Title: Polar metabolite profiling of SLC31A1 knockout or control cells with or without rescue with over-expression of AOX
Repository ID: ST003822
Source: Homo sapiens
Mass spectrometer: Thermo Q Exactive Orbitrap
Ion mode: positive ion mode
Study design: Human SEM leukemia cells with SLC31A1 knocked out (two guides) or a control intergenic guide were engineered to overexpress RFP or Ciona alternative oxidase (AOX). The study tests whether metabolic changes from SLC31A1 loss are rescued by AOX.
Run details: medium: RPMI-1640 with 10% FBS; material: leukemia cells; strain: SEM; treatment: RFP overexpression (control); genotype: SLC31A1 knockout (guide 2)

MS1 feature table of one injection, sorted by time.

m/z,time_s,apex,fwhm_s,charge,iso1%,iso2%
306.074,470,8.6e4,15,-,-,-
528.100,470,7.1e4,6,-,-,-
229.199,470,6.3e4,28,-,-,-
394.104,470,5.4e4,9,-,-,-
251.124,470,5.0e4,19,-,-,-
385.086,470,4.5e4,7,-,-,-
349.086,471,1.8e5,27,-,-,-
178.123,471,1.1e5,43,-,-,-
434.078,471,1.0e5,16,-,-,-
171.040,471,9.3e4,95,-,-,-
415.097,471,7.6e4,13,-,-,-
192.040,473,3.6e5,22,-,-,-
385.126,473,2.9e5,15,-,-,-
331.043,473,1.9e5,9,-,-,-
326.088,473,1.5e5,12,-,-,-
362.085,473,1.4e5,13,-,-,-
500.105,473,1.3e5,12,-,-,-
151.029,473,8.3e4,36,-,-,-
294.117,473,7.4e4,19,-,-,-
198.040,473,7.3e4,9,-,-,-
149.027,474,2.9e5,13,-,-,-
272.088,474,2.1e5,33,-,-,-
194.117,474,2.1e5,118,-,-,-
332.060,474,1.8e5,19,-,-,-
390.113,474,1.7e5,19,-,-,-
221.065,474,1.3e5,15,-,-,-
178.035,474,1.2e5,28,-,-,-
264.107,474,1.2e5,28,-,-,-
333.059,474,7.9e4,7,-,-,-
370.133,474,7.6e4,22,-,-,-
451.118,474,7.1e4,19,-,-,-
319.004,475,4.2e5,16,-,-,-
159.076,475,3.7e5,21,-,-,-
172.060,475,3.4e5,42,-,-,-
377.117,475,3.1e5,51,-,-,-
195.061,475,2.3e5,39,-,-,-
196.060,475,2.0e5,39,-,-,-
330.129,475,1.6e5,69,-,-,-
375.149,475,1.3e5,42,-,-,-
302.052,475,1.0e5,9,-,-,-
192.068,475,9.9e4,28,-,-,-
120.070,475,9.2e4,34,-,-,-
161.165,475,9.2e4,25,-,-,-
362.043,475,9.1e4,40,-,-,-
154.044,475,8.3e4,15,-,-,-
130.086,475,8.2e4,16,-,-,-
329.086,475,8.1e4,43,-,-,-
350.107,475,7.7e4,24,-,-,-
325.030,475,7.3e4,6,-,-,-
298.093,477,3.3e5,10,-,-,-
363.091,477,2.8e5,18,-,-,-
471.112,477,1.3e5,9,-,-,-
140.071,477,1.3e5,19,-,-,-
271.092,478,3.4e5,28,-,-,-
205.191,478,1.7e5,99,-,-,-
582.126,478,1.1e5,24,-,-,-
194.085,478,1.1e5,55,-,-,-
554.131,478,1.0e5,13,-,-,-
365.106,478,1.0e5,45,-,-,-
237.108,478,7.4e4,18,-,-,-
279.058,478,6.7e4,15,-,-,-
366.114,480,3.9e5,12,-,-,-
719.053,480,3.7e5,9,-,-,-
810.127,480,3.3e5,12,1,26,-
359.107,480,3.2e5,27,-,-,-
444.055,480,3.1e5,9,-,-,-
129.066,480,3.1e5,18,-,-,-
446.052,480,3.1e5,9,-,-,-
173.021,480,2.8e5,13,-,-,-
336.052,480,2.7e5,9,-,-,-
167.034,480,2.5e5,33,-,-,-
127.050,480,2.0e5,22,-,-,-
499.056,480,2.0e5,9,-,-,-
494.150,480,2.0e5,13,-,-,-
227.102,480,2.0e5,21,-,-,-
98.984,480,2.0e5,10,-,-,-
269.077,480,1.9e5,19,-,-,-
707.070,480,1.9e5,9,-,-,-
344.089,480,1.8e5,10,-,-,-
501.053,480,1.8e5,7,-,-,-
497.059,480,1.8e5,7,-,-,-
342.042,480,1.8e5,6,-,-,-
160.024,480,1.7e5,28,-,-,-
448.049,480,1.7e5,10,-,-,-
285.046,480,1.6e5,6,-,-,-
245.113,480,1.5e5,19,-,-,-
179.040,480,1.5e5,9,-,-,-
285.013,480,1.5e5,10,-,-,-
199.071,480,1.5e5,33,-,-,-
228.098,480,1.4e5,40,-,-,-
360.139,480,1.4e5,88,-,-,-
721.049,480,1.3e5,7,-,-,-
287.043,480,1.2e5,7,-,-,-
442.058,480,1.2e5,6,-,-,-
181.061,480,1.1e5,21,-,-,-
374.118,480,1.0e5,40,-,-,-
166.050,480,1.0e5,21,-,-,-
322.112,480,9.7e4,31,-,-,-
413.064,480,9.2e4,40,-,-,-
279.118,480,8.4e4,24,-,-,-
